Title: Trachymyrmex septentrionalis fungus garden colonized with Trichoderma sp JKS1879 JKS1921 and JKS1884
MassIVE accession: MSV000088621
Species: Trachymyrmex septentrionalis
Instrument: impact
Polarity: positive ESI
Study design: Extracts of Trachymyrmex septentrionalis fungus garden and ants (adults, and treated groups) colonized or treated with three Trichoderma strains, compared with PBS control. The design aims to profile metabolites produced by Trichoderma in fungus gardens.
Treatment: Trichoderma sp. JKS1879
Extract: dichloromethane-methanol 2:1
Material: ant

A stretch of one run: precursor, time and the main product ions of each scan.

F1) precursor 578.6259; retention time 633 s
267.275 4
268.270 4
268.302 4
270.310 5
282.282 8
284.330 9
296.327 6
300.327 10
301.326 7
326.379 9
328.360 4
352.384 4
576.640 11
578.625 100

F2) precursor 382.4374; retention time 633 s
338.379 8
339.392 7
352.392 6
380.391 16
380.429 26
382.439 100

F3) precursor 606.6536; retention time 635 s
97.108 2
267.268 5
296.333 3
310.311 3
323.331 7
326.384 3
328.356 2
352.400 6
353.391 2
355.385 2
493.256 2
590.661 2
604.639 5
606.654 100

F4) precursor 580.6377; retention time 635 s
239.238 9
268.294 7
282.279 10
284.325 8
296.306 10
299.306 9
300.325 24
301.332 10
324.363 6
326.347 7
327.383 6
328.347 7
578.645 96
580.636 100

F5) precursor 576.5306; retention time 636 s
107.089 38
161.099 51
181.082 38
197.197 40
225.253 37
239.241 88
267.266 78
268.266 46
270.311 100
310.969 36
323.330 76
326.370 89
352.346 37
352.400 37

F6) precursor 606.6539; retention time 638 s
267.268 3
268.274 3
282.320 4
296.330 4
298.315 3
323.327 6
328.357 3
340.395 4
354.354 2
370.377 2
590.653 5
604.644 4
604.681 3
606.654 100

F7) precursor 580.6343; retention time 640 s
174.185 6
235.059 7
239.240 13
270.316 7
284.326 6
295.295 6
296.332 7
300.324 28
301.332 9
324.361 12
562.622 16
578.549 6
578.636 100
580.636 82

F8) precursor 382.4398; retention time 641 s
240.271 6
380.422 27
382.439 100

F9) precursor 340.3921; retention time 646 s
170.194 7
190.169 5
207.098 6
296.331 9
338.373 10
340.391 100

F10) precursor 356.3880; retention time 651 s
268.299 4
282.312 4
286.311 2
300.325 49
301.328 10
310.348 10
354.408 100

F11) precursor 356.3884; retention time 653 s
268.301 2
282.319 10
283.319 3
300.326 100
301.330 17
302.336 2
310.345 4
311.354 2
354.408 49
356.388 2

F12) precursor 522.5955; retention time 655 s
239.238 3
256.303 1
267.271 3
268.302 8
270.312 4
271.324 2
284.335 2
296.329 5
323.332 3
354.372 2
356.391 1
506.580 1
520.575 7
522.595 100

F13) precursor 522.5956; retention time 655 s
254.291 1
267.273 1
268.302 6
270.318 5
271.320 2
284.335 2
296.330 8
297.333 2
300.320 2
323.325 2
370.370 2
506.557 3
520.578 4
522.595 100

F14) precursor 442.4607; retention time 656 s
141.147 5
282.327 9
297.333 5
300.327 17
315.166 5
338.377 92
339.390 16
340.392 100
341.399 26
352.394 6
356.387 61
357.395 6
424.445 13
425.454 11

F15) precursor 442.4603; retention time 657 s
268.304 8
282.316 15
338.377 82
339.376 28
340.394 100
341.393 23
354.373 10
356.389 81
357.389 15
422.474 11
424.447 36
439.506 7
440.419 7
440.475 9

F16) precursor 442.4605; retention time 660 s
221.812 6
282.310 8
336.356 7
338.373 54
339.375 25
340.391 100
341.394 14
342.383 8
355.375 8
356.389 46
357.405 12
368.401 6
424.450 19
440.488 7

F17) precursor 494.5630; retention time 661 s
138.096 2
188.203 2
221.127 2
242.292 4
268.302 2
274.801 2
282.313 6
284.315 2
298.307 3
300.216 2
300.326 36
301.329 6
492.548 5
494.564 100

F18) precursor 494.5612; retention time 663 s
190.877 2
242.283 7
268.300 7
271.321 2
284.328 2
291.797 2
296.322 2
300.324 50
301.331 9
318.787 2
325.331 2
326.333 2
492.552 6
494.562 100

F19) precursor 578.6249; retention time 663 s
254.280 4
267.267 7
268.301 7
282.287 6
296.331 6
300.328 19
324.358 8
326.372 7
352.397 4
560.606 4
562.626 5
576.573 4
576.641 22
578.624 100

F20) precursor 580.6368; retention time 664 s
239.243 8
270.315 9
282.284 6
284.330 10
296.329 9
298.314 6
300.324 30
301.325 6
324.353 9
326.384 6
352.393 8
562.625 12
578.633 100
580.634 99

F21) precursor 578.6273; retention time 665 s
254.283 5
268.299 5
269.305 5
270.315 6
272.299 5
282.274 4
295.298 5
296.327 15
300.326 26
324.346 9
326.379 8
352.389 6
576.644 21
578.625 100

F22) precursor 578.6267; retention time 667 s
102.064 17
239.237 22
267.266 25
268.307 23
270.313 32
282.314 20
284.293 18
296.325 40
300.323 64
324.365 53
326.378 28
352.391 19
562.624 40
576.641 100

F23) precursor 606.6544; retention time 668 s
267.267 7
268.263 3
276.269 7
284.338 4
296.328 5
323.338 3
326.379 3
328.353 3
340.396 4
352.391 5
356.394 2
590.668 3
604.664 5
606.655 100

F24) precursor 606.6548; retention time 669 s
111.123 2
267.263 8
276.268 6
277.273 3
285.331 2
294.276 2
296.330 6
323.328 9
327.377 2
329.350 3
352.394 5
590.658 2
604.627 3
606.653 100

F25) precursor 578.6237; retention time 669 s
239.237 48
267.264 50
270.315 90
282.306 32
284.336 34
296.332 86
300.322 77
301.323 63
324.353 66
326.375 73
338.386 32
562.622 48
576.576 51
576.647 100

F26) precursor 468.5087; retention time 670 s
258.285 8
267.270 100
268.277 19
272.292 9
280.296 11
282.318 14
298.310 35
300.327 46
310.354 10
314.308 25
315.309 12
326.350 8
341.389 15
466.534 93

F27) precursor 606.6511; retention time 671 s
267.269 4
268.267 2
276.266 3
282.305 3
296.330 3
323.328 5
328.353 4
340.392 3
352.395 4
354.371 3
356.386 4
604.635 3
604.669 4
606.654 100

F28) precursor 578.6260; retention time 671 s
239.235 5
240.232 3
267.268 4
268.308 4
270.313 4
282.320 4
296.331 6
300.327 21
326.361 4
340.401 4
352.396 3
563.628 4
576.644 12
578.627 100

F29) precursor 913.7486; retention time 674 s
207.098 11
436.279 10
501.363 9
527.380 9
781.631 8
783.611 100
784.605 64
785.631 16
823.641 8
825.667 18
826.641 8
895.746 9
896.740 9
913.742 35

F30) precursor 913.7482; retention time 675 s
461.356 14
599.508 12
600.503 6
671.501 8
782.630 7
783.613 100
784.626 47
785.618 15
822.639 7
825.667 20
826.670 15
895.738 10
896.740 13
913.758 40

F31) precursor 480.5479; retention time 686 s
228.233 3
256.266 2
256.298 2
257.303 1
284.320 2
310.343 3
312.357 2
328.356 27
329.363 2
338.373 1
356.387 5
357.389 2
478.532 2
480.548 100

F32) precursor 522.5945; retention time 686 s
239.234 2
267.273 2
268.297 9
270.314 4
282.314 1
284.335 1
296.331 5
297.340 1
300.326 2
328.358 1
356.393 2
506.574 3
520.586 5
522.595 100

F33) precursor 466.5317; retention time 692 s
158.199 5
198.236 5
214.260 8
254.285 6
282.314 9
300.333 6
312.359 7
313.360 5
338.383 9
340.380 4
356.383 5
380.423 5
464.516 10
466.533 100

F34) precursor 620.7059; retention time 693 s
292.918 2
300.324 4
312.357 2
331.952 2
356.389 2
393.978 3
413.987 2
477.994 5
540.001 9
540.999 3
558.006 4
604.636 2
618.690 6
620.706 100

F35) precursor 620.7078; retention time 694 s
136.063 2
284.326 3
300.327 5
331.946 2
340.400 3
393.981 3
455.988 3
475.985 3
477.989 4
518.010 3
540.005 10
558.011 5
618.690 6
620.705 100

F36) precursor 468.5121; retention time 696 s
170.156 5
212.240 10
254.286 12
282.315 11
300.327 6
301.218 6
323.358 7
325.357 6
338.374 6
339.386 6
356.388 21
357.391 8
465.521 7
466.535 100

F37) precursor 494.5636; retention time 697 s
125.100 3
240.274 4
270.308 2
282.316 3
284.334 2
296.319 3
300.326 17
301.323 3
326.342 3
338.378 5
352.353 3
381.788 3
492.546 10
494.564 100

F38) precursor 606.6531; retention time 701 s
267.272 5
268.271 5
282.313 2
296.331 6
323.332 5
324.338 2
338.379 2
340.392 4
352.395 7
353.392 4
356.393 2
590.653 4
604.636 7
606.656 100

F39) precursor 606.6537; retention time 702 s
137.134 2
267.269 6
282.313 2
294.311 2
296.335 5
323.331 6
324.339 2
328.352 3
340.390 3
352.393 9
353.390 2
590.668 3
604.653 5
606.653 100

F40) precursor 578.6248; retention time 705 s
268.280 4
270.313 9
282.315 4
284.328 7
295.294 4
296.331 8
300.325 15
301.329 5
324.326 6
326.379 5
352.389 6
562.630 7
576.648 10
578.633 100

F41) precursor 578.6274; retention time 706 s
239.236 5
267.272 8
268.297 10
282.274 4
282.307 5
284.329 4
295.298 4
296.328 9
300.321 17
324.333 7
324.362 11
575.418 4
576.639 13
578.625 100

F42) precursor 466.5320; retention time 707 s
149.099 5
156.176 4
168.996 5
183.187 5
207.049 4
282.321 5
310.341 8
328.364 5
339.385 6
340.395 7
356.387 28
368.818 5
464.487 5
466.532 100

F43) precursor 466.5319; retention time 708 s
97.047 4
129.110 4
139.077 4
156.072 4
221.044 4
270.314 6
282.314 5
283.254 4
296.337 6
310.348 5
335.212 5
338.378 5
356.384 20
466.531 100

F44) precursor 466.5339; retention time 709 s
212.187 5
212.235 6
217.037 6
225.045 5
272.296 8
282.313 10
297.335 9
331.156 5
338.384 9
339.399 8
356.386 25
464.475 5
464.516 5
466.533 100

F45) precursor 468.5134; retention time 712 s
182.186 5
212.244 5
262.232 6
282.313 20
311.293 6
311.340 5
325.364 7
328.349 8
338.385 9
339.871 6
341.400 5
356.389 22
357.408 6
466.534 100

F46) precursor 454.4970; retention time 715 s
282.313 5
283.316 3
300.325 100
301.327 19
452.516 12

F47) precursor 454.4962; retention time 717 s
282.315 6
300.325 100
301.330 22
302.334 2
452.520 10

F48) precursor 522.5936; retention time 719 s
242.282 1
267.277 1
268.303 4
269.297 2
270.314 5
271.315 2
272.293 1
282.305 1
296.331 7
310.342 1
328.356 2
506.573 2
520.580 4
522.595 100

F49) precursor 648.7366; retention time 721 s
102.135 6
125.137 5
137.137 7
163.079 6
191.097 5
282.294 5
291.197 5
338.376 6
352.385 6
361.235 5
632.679 6
646.648 5
646.716 21
648.735 100

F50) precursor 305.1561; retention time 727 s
135.118 3
148.114 3
149.094 3
213.880 3
217.106 3
272.922 3
303.156 6
303.301 4
305.155 100

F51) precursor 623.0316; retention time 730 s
289.946 8
331.954 16
351.960 9
393.972 28
413.978 17
415.973 12
455.986 22
475.994 25
477.991 49
540.006 83
541.010 14
558.017 31
620.708 46
623.033 100

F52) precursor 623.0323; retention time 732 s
289.940 10
329.959 9
351.961 11
393.968 24
413.975 15
415.969 12
455.988 23
475.993 23
477.990 49
540.005 100
541.007 10
558.016 39
620.706 27
623.031 98

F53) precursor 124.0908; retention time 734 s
95.074 2
96.075 2
106.063 2
107.048 2
107.067 12
108.075 2
109.087 2
121.096 2
122.100 8
124.091 100

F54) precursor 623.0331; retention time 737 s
226.954 12
289.945 9
331.953 12
393.973 17
413.976 18
415.967 16
455.987 13
475.990 19
477.987 41
540.007 100
541.007 9
558.015 29
620.706 9
623.034 95

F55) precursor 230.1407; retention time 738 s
95.061 2
107.066 30
109.080 3
124.091 51
131.063 6
132.065 3
133.066 3
148.091 43
149.084 23
150.090 5
172.087 13
189.115 26
191.107 3
230.141 100

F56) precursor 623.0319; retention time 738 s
226.954 10
331.953 18
353.952 10
393.968 27
413.980 15
415.968 19
455.985 25
457.979 10
475.991 28
477.985 51
540.005 100
541.010 17
558.015 37
623.033 86

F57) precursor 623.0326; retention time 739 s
289.942 11
331.951 17
351.960 7
393.970 19
413.972 14
415.969 17
455.986 19
457.981 9
475.990 22
477.988 40
540.005 100
541.011 11
558.016 42
623.033 95

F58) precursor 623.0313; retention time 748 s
289.943 8
331.954 11
351.958 8
393.970 19
413.976 14
415.973 14
455.986 17
457.982 6
475.993 23
477.989 37
540.006 99
541.008 12
558.015 33
623.033 100

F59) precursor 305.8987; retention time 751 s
150.982 9
172.863 17
201.870 9
208.891 15
215.904 16
221.919 10
224.896 15
225.896 11
226.895 100
227.896 16
253.882 10
253.905 13
254.889 13
282.884 13

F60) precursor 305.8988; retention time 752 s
97.973 8
172.860 13
190.884 9
202.873 7
217.878 9
224.898 8
225.905 11
226.895 100
231.894 11
236.899 9
254.889 8
280.878 7
280.908 9
282.881 11

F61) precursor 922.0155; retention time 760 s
152.948 6
170.164 7
177.984 6
220.932 7
235.206 6
370.832 6
578.857 7
602.020 9
622.032 48
623.032 7
721.922 6
772.717 7
853.619 7
922.011 100

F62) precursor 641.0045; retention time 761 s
226.888 13
250.943 10
251.933 8
266.908 9
267.042 10
366.874 8
438.218 8
509.761 8
531.558 9
601.970 10
602.024 100
603.027 27
622.026 22
641.008 9

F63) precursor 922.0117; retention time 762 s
250.935 5
266.925 5
446.280 5
556.746 5
565.343 5
565.980 7
622.027 29
706.000 6
733.606 5
789.989 9
790.031 5
812.806 6
853.516 5
922.014 100

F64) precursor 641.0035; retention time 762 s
95.013 10
475.727 12
490.356 9
518.005 9
537.990 8
540.013 10
562.028 9
582.019 15
582.059 9
602.025 100
603.022 11
622.027 20
637.971 11
641.002 23

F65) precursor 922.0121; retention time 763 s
169.954 4
232.920 4
238.933 6
301.096 5
601.997 4
621.956 4
622.031 13
623.027 9
676.480 4
705.979 5
791.477 5
804.503 6
825.720 5
922.006 100

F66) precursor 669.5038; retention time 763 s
245.136 4
344.863 4
539.998 5
544.875 3
551.890 4
575.867 3
582.017 4
602.022 19
603.006 4
621.953 4
622.028 100
623.036 13
624.022 6
640.992 6

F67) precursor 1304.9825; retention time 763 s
413.278 8
622.049 18
623.035 15
683.951 14
684.968 12
701.961 100
702.957 14
703.895 9
703.962 34
705.977 7
713.949 6
933.206 8
1110.175 7
1304.999 27

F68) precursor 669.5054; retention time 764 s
191.018 3
266.913 6
305.110 3
380.905 4
474.845 3
492.718 4
538.018 3
540.016 3
586.276 3
602.027 18
603.029 5
622.032 100
623.033 18
642.530 4

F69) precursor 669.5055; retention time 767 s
370.966 3
501.573 4
520.009 4
522.663 4
540.000 10
541.021 5
548.181 4
602.025 13
603.038 5
622.029 100
623.027 15
624.041 4
630.389 3
641.011 9

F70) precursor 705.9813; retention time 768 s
310.992 5
438.849 6
539.991 5
540.693 5
602.022 15
603.028 15
622.020 12
635.280 6
643.823 5
643.937 8
644.011 100
645.014 16
697.978 6
705.983 31

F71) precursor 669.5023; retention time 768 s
250.937 6
456.002 5
457.975 6
514.232 6
523.114 6
540.003 24
578.763 6
582.015 5
602.017 37
622.025 100
622.959 11
623.027 23
640.988 7
642.005 7

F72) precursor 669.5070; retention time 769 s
238.913 4
282.933 4
369.797 3
478.962 3
520.000 5
540.020 17
582.023 4
602.022 52
603.022 6
622.028 100
623.038 12
624.043 5
641.489 4
648.990 5

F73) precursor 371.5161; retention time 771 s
120.981 46
157.001 100
221.071 35
310.993 36
313.958 43
318.993 53
319.991 37
353.957 44

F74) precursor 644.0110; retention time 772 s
250.936 6
380.916 9
393.984 6
477.992 7
517.996 12
518.540 8
562.010 7
582.017 12
602.014 52
603.032 31
604.031 6
622.028 12
638.971 6
644.013 100

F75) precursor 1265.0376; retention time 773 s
383.835 7
501.491 5
622.030 32
622.092 6
644.013 100
645.012 17
687.865 7
753.541 5
843.162 6
863.561 6
913.386 9
1004.694 5
1087.815 6
1251.652 6

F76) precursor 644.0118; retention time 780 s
180.994 6
248.901 7
248.985 7
345.214 7
379.041 7
399.068 6
455.988 11
518.007 11
582.029 12
601.829 7
602.025 74
603.030 22
622.028 8
644.013 100

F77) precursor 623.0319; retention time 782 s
289.943 6
331.953 10
351.959 7
393.969 20
413.976 13
415.971 13
455.988 16
457.982 5
475.993 20
477.987 36
540.006 94
541.009 13
558.016 28
623.032 100

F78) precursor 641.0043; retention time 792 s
290.988 4
363.985 5
371.969 5
477.870 5
517.994 5
520.027 8
538.020 5
540.011 8
582.019 13
602.021 100
603.021 14
604.041 4
613.022 4
622.043 6

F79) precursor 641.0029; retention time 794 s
124.001 6
252.948 5
389.032 6
455.990 5
465.050 5
518.008 6
518.776 5
538.021 8
540.008 10
582.027 10
602.025 100
603.017 29
622.040 9
641.007 8

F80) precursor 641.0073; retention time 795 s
286.201 6
290.985 8
352.938 8
462.893 5
517.995 8
526.863 6
540.000 5
562.006 7
582.010 8
602.024 100
603.027 13
604.058 6
622.029 7
638.148 5

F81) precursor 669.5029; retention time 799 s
135.011 5
375.229 5
415.941 6
457.967 6
520.013 6
521.906 6
538.023 6
539.998 8
584.018 6
602.029 16
613.729 6
622.024 100
623.029 20
640.989 7

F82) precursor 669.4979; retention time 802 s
192.021 5
204.983 9
519.974 5
539.998 9
602.025 28
619.487 7
622.026 100
623.041 17
641.496 5
641.999 6

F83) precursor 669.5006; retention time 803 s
311.949 8
360.213 7
393.971 6
444.770 7
477.974 6
498.873 7
540.009 10
563.082 6
582.004 7
602.016 18
603.021 7
611.922 7
622.030 100
640.998 8

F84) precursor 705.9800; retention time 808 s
112.050 6
228.984 6
247.089 6
407.025 6
540.000 10
582.003 10
583.030 9
602.030 28
638.007 6
644.010 100
645.009 17
685.954 9
686.975 6
705.975 36

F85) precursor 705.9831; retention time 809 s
208.986 5
339.216 6
372.020 6
395.979 6
470.886 6
582.022 14
602.020 37
603.025 9
622.019 23
644.016 100
645.028 13
677.985 7
685.978 10
705.975 28

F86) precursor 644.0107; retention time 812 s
203.956 6
223.003 6
331.039 6
393.960 8
407.843 6
500.003 8
521.992 6
541.875 6
557.316 6
562.005 7
582.017 9
602.020 72
603.051 8
644.007 100

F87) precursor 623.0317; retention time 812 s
289.944 6
331.952 11
351.960 10
393.969 21
413.976 15
415.973 13
455.988 21
457.984 6
475.993 21
477.989 37
540.005 100
541.010 12
558.016 33
623.032 98

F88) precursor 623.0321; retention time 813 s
289.942 7
331.954 13
351.960 9
393.969 23
413.977 17
415.971 15
455.987 23
457.984 7
475.994 21
477.988 41
540.006 99
541.008 13
558.016 38
623.032 100

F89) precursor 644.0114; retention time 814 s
170.008 5
242.929 5
248.983 5
288.910 5
290.972 6
393.961 10
478.980 6
539.993 10
582.016 8
602.025 44
603.016 11
619.960 8
638.004 9
644.018 100

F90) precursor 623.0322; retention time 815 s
289.943 7
331.953 11
351.959 7
393.970 21
413.976 15
415.970 14
455.987 18
457.981 6
475.993 19
477.987 39
540.005 100
541.008 10
558.016 33
623.031 96

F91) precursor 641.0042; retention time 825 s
164.969 5
331.219 4
332.214 5
339.225 5
349.236 4
518.005 11
538.016 4
540.016 5
582.025 7
602.026 100
603.024 11
603.054 10
623.053 4
637.966 5
